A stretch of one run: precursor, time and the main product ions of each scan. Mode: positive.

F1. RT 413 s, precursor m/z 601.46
m/z (Th) | INTENSITY
132.95 | 6
162.87 | 5
184.86 | 18
209.92 | 5
346.78 | 4
413.26 | 6
519.27 | 8
520.26 | 9
599.45 | 11
601.47 | 100

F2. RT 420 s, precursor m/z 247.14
m/z (Th) | INTENSITY
80.90 | 6
104.95 | 7
107.02 | 9
124.05 | 100
125.05 | 16
148.05 | 17
149.06 | 5
165.08 | 4

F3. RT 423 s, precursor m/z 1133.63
m/z (Th) | INTENSITY
1077.28 | 3
1133.63 | 100

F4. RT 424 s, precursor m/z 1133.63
m/z (Th) | INTENSITY
546.62 | 2
1129.69 | 2
1133.53 | 5
1133.63 | 100

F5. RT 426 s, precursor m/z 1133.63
m/z (Th) | INTENSITY
913.56 | 2
1084.66 | 2
1085.68 | 2
1086.65 | 2
1133.63 | 100

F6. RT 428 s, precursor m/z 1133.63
m/z (Th) | INTENSITY
249.08 | 1
343.21 | 1
372.22 | 1
713.45 | 1
714.44 | 1
1084.64 | 1
1085.66 | 2
1086.68 | 1
1133.63 | 100

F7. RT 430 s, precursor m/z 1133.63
m/z (Th) | INTENSITY
371.21 | 2
439.26 | 2
1084.67 | 2
1133.63 | 100

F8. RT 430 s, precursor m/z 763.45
m/z (Th) | INTENSITY
184.86 | 5
186.96 | 2
266.87 | 3
679.43 | 3
685.44 | 100
686.44 | 45
687.44 | 11
704.44 | 2
761.56 | 4
763.54 | 4

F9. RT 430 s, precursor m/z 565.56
m/z (Th) | INTENSITY
184.86 | 63
281.28 | 17
282.26 | 100
283.26 | 23
284.79 | 11
299.29 | 20
309.31 | 27
310.29 | 94
327.32 | 30
563.37 | 12

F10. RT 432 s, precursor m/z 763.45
m/z (Th) | INTENSITY
184.86 | 3
284.80 | 3
679.44 | 3
685.44 | 100
686.44 | 50
687.44 | 10
688.45 | 4
703.45 | 3
760.44 | 3
761.57 | 4

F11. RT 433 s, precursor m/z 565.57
m/z (Th) | INTENSITY
184.86 | 21
281.28 | 13
282.26 | 72
283.26 | 14
299.29 | 16
300.29 | 7
309.31 | 16
310.29 | 100
311.30 | 15
327.32 | 22

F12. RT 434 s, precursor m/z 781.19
m/z (Th) | INTENSITY
284.79 | 10
286.99 | 12
299.05 | 11
301.04 | 11
355.05 | 13
356.06 | 15
357.06 | 17
431.07 | 10
597.46 | 14
781.19 | 100

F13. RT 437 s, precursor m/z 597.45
m/z (Th) | INTENSITY
162.87 | 7
184.86 | 15
287.04 | 10
311.30 | 6
317.19 | 41
318.20 | 10
519.26 | 27
520.26 | 12
595.39 | 12
597.45 | 100

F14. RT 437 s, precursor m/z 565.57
m/z (Th) | INTENSITY
184.86 | 22
282.26 | 100
283.26 | 22
299.29 | 22
309.31 | 12
310.29 | 80
311.30 | 16
327.32 | 24
328.33 | 8
565.57 | 11

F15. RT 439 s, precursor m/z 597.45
m/z (Th) | INTENSITY
184.86 | 8
185.86 | 6
186.97 | 6
287.04 | 6
317.19 | 56
318.20 | 9
519.26 | 25
520.26 | 12
595.38 | 11
597.45 | 100

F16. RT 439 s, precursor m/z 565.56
m/z (Th) | INTENSITY
184.86 | 15
281.27 | 10
282.26 | 100
283.26 | 16
299.29 | 29
309.31 | 10
310.29 | 95
311.30 | 16
327.32 | 26
563.36 | 9

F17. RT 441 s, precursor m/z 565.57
m/z (Th) | INTENSITY
184.86 | 34
281.27 | 24
282.26 | 98
283.26 | 25
299.29 | 25
300.29 | 9
309.31 | 15
310.30 | 100
311.30 | 29
327.33 | 22

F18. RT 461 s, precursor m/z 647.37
m/z (Th) | INTENSITY
181.05 | 3
184.86 | 4
337.09 | 7
342.76 | 3
365.12 | 3
587.55 | 13
588.54 | 7
645.33 | 4
645.51 | 4
647.36 | 100

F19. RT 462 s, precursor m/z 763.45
m/z (Th) | INTENSITY
100.07 | 3
186.97 | 1
497.27 | 1
685.44 | 100
686.44 | 44
687.45 | 12
688.46 | 1
703.44 | 3
761.44 | 2
761.54 | 1

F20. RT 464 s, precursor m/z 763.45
m/z (Th) | INTENSITY
100.07 | 3
197.05 | 1
497.27 | 2
685.30 | 1
685.44 | 100
686.44 | 48
687.45 | 11
688.45 | 2
703.45 | 1
763.58 | 1

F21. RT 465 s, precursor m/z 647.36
m/z (Th) | INTENSITY
104.95 | 2
184.86 | 2
186.97 | 1
337.09 | 3
587.55 | 5
645.35 | 1
645.51 | 2
647.36 | 100
647.51 | 2
647.56 | 2

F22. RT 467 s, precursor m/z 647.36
m/z (Th) | INTENSITY
134.97 | 3
175.00 | 4
184.86 | 3
186.96 | 3
587.55 | 6
588.55 | 4
608.43 | 14
609.43 | 6
645.51 | 4
647.36 | 100

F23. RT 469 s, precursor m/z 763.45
m/z (Th) | INTENSITY
683.47 | 2
684.48 | 2
685.44 | 100
686.44 | 43
687.45 | 11
688.45 | 2
703.45 | 1
704.45 | 1
761.43 | 2
763.58 | 2

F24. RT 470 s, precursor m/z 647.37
m/z (Th) | INTENSITY
137.02 | 7
337.09 | 20
587.55 | 12
588.54 | 6
608.42 | 50
609.42 | 11
644.61 | 6
645.50 | 9
645.56 | 7
647.37 | 100

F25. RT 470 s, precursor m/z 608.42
m/z (Th) | INTENSITY
104.95 | 10
163.04 | 4
175.00 | 4
184.86 | 10
186.96 | 5
197.05 | 5
266.87 | 4
605.32 | 4
605.43 | 6
608.42 | 100

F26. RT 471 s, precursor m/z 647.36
m/z (Th) | INTENSITY
104.95 | 5
132.95 | 4
337.10 | 10
587.55 | 9
588.55 | 6
608.42 | 45
609.42 | 16
645.49 | 7
645.56 | 5
647.36 | 100

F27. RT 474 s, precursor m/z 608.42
m/z (Th) | INTENSITY
104.95 | 2
162.02 | 2
184.86 | 4
204.92 | 2
235.11 | 4
295.13 | 2
299.30 | 2
605.43 | 4
606.42 | 3
608.42 | 100

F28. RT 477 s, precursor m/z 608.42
m/z (Th) | INTENSITY
104.95 | 8
107.92 | 7
181.05 | 10
184.86 | 12
244.93 | 6
268.98 | 7
337.09 | 6
423.27 | 6
605.44 | 9
608.42 | 100

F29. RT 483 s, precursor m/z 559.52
m/z (Th) | INTENSITY
104.95 | 6
176.04 | 4
184.86 | 6
209.92 | 5
266.88 | 5
335.17 | 4
501.24 | 5
557.37 | 5
559.38 | 6
559.52 | 100

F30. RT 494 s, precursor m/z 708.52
m/z (Th) | INTENSITY
439.20 | 12
495.26 | 55
496.27 | 25
551.33 | 93
552.33 | 30
607.39 | 100
608.40 | 57
609.40 | 12
663.46 | 74
664.46 | 31

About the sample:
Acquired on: impact HD
Material: chemical mixture standard (5 uM)
Run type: standard
Project: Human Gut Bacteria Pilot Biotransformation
